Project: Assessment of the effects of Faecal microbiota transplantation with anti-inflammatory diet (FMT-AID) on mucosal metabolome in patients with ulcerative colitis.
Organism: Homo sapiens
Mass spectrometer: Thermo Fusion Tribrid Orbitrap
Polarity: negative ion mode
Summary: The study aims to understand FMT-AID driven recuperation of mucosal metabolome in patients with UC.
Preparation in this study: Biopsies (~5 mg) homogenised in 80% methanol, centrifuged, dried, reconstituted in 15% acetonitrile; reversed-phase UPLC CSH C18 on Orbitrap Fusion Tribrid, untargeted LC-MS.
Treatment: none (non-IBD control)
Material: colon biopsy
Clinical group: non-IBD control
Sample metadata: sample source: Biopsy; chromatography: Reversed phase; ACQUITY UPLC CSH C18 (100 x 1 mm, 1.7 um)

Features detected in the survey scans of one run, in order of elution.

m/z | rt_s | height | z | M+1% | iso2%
248.904 | 229 | 2.7e4 | - | - | -
328.904 | 229 | 2.3e4 | - | - | -
211.918 | 229 | 2.0e4 | - | - | -
143.914 | 229 | 1.9e4 | - | - | -
102.933 | 229 | 1.8e4 | - | - | -
144.943 | 229 | 1.7e4 | - | - | -
332.099 | 229 | 1.6e4 | - | - | -
187.889 | 229 | 1.5e4 | - | - | -
216.883 | 229 | 1.5e4 | - | - | -
184.909 | 229 | 1.4e4 | - | - | -
161.913 | 229 | 1.3e4 | - | - | -
142.914 | 231 | 1.7e5 | - | - | -
303.914 | 231 | 1.1e5 | - | - | -
206.855 | 231 | 6.1e4 | - | - | -
236.930 | 231 | 5.5e4 | - | - | -
101.941 | 231 | 4.9e4 | - | - | -
310.931 | 231 | 4.0e4 | - | - | -
210.867 | 231 | 3.7e4 | - | - | -
199.881 | 231 | 3.5e4 | - | - | -
226.966 | 231 | 3.5e4 | - | - | -
480.156 | 231 | 3.1e4 | - | - | -
440.962 | 231 | 2.9e4 | - | - | -
203.906 | 231 | 2.2e4 | - | - | -
187.904 | 231 | 2.1e4 | - | - | -
102.020 | 231 | 2.0e4 | - | - | -
303.832 | 231 | 1.7e4 | - | - | -
158.909 | 231 | 1.5e4 | - | - | -
294.954 | 231 | 1.5e4 | - | - | -
432.014 | 231 | 1.4e4 | - | - | -
232.915 | 231 | 1.4e4 | - | - | -
177.903 | 231 | 1.2e4 | - | - | -
186.904 | 232 | 2.3e5 | - | - | -
221.947 | 232 | 1.8e5 | - | - | -
157.901 | 232 | 9.0e4 | - | - | -
347.040 | 232 | 8.3e4 | - | - | -
410.032 | 232 | 5.5e4 | - | - | -
418.980 | 232 | 5.2e4 | - | - | -
180.879 | 232 | 4.8e4 | - | - | -
242.852 | 232 | 4.7e4 | - | - | -
372.974 | 232 | 4.5e4 | - | - | -
301.835 | 232 | 3.8e4 | - | - | -
457.604 | 232 | 3.8e4 | - | - | -
105.960 | 232 | 3.7e4 | - | - | -
305.018 | 232 | 3.4e4 | - | - | -
142.953 | 232 | 3.2e4 | - | - | -
404.015 | 232 | 2.9e4 | - | - | -
182.897 | 232 | 2.8e4 | - | - | -
441.970 | 232 | 2.7e4 | - | - | -
391.016 | 232 | 2.6e4 | - | - | -
187.109 | 232 | 2.0e4 | - | - | -
418.040 | 232 | 1.7e4 | - | - | -
177.957 | 232 | 1.7e4 | - | - | -
252.880 | 232 | 1.6e4 | - | - | -
154.051 | 232 | 1.5e4 | - | - | -
358.019 | 232 | 1.5e4 | - | - | -
418.031 | 232 | 1.5e4 | - | - | -
667.093 | 232 | 1.5e4 | - | - | -
373.983 | 232 | 1.3e4 | - | - | -
462.944 | 232 | 1.2e4 | - | - | -
317.100 | 234 | 5.6e4 | - | - | -
451.122 | 236 | 8.3e4 | - | - | -
256.955 | 236 | 3.0e4 | - | - | -
147.066 | 236 | 2.2e4 | - | - | -
635.081 | 238 | 1.8e5 | 1 | 26 | 18
366.999 | 238 | 1.7e5 | - | - | -
385.010 | 238 | 1.6e5 | - | - | -
633.134 | 238 | 1.4e5 | - | - | -
365.042 | 238 | 1.1e5 | - | - | -
313.080 | 238 | 1.0e5 | 1 | 13 | -
825.220 | 238 | 9.3e4 | - | - | -
182.046 | 238 | 7.7e4 | - | - | -
343.090 | 238 | 6.5e4 | - | - | -
267.096 | 238 | 6.0e4 | - | - | -
619.108 | 238 | 5.3e4 | - | - | -
581.162 | 238 | 5.3e4 | - | - | -
357.106 | 238 | 5.3e4 | - | - | -
381.067 | 238 | 1.9e4 | - | - | -
596.172 | 240 | 2.3e5 | - | - | -
598.151 | 240 | 2.1e5 | 1 | 21 | -
588.067 | 240 | 1.8e5 | 1 | 29 | -
594.139 | 240 | 7.5e4 | - | - | -
66.768 | 240 | 7.1e4 | - | - | -
66.893 | 240 | 3.7e4 | - | - | -
653.092 | 240 | 3.2e4 | - | - | -
591.111 | 240 | 3.1e4 | - | - | -
399.026 | 240 | 2.2e4 | - | - | -
304.048 | 240 | 2.1e4 | - | - | -
331.067 | 240 | 2.0e4 | - | - | -
586.143 | 241 | 1.6e5 | - | - | -
328.091 | 241 | 1.4e5 | - | - | -
572.149 | 241 | 9.9e4 | - | - | -
318.062 | 241 | 9.1e4 | - | - | -
283.081 | 241 | 4.5e4 | - | - | -
380.062 | 241 | 2.5e4 | - | - | -
400.021 | 241 | 2.2e4 | - | - | -
89.026 | 241 | 1.8e4 | - | - | -
406.130 | 241 | 1.7e4 | - | - | -
413.005 | 243 | 1.8e5 | - | - | -
350.073 | 243 | 1.7e5 | 1 | 10 | -
397.032 | 243 | 1.3e5 | - | - | -
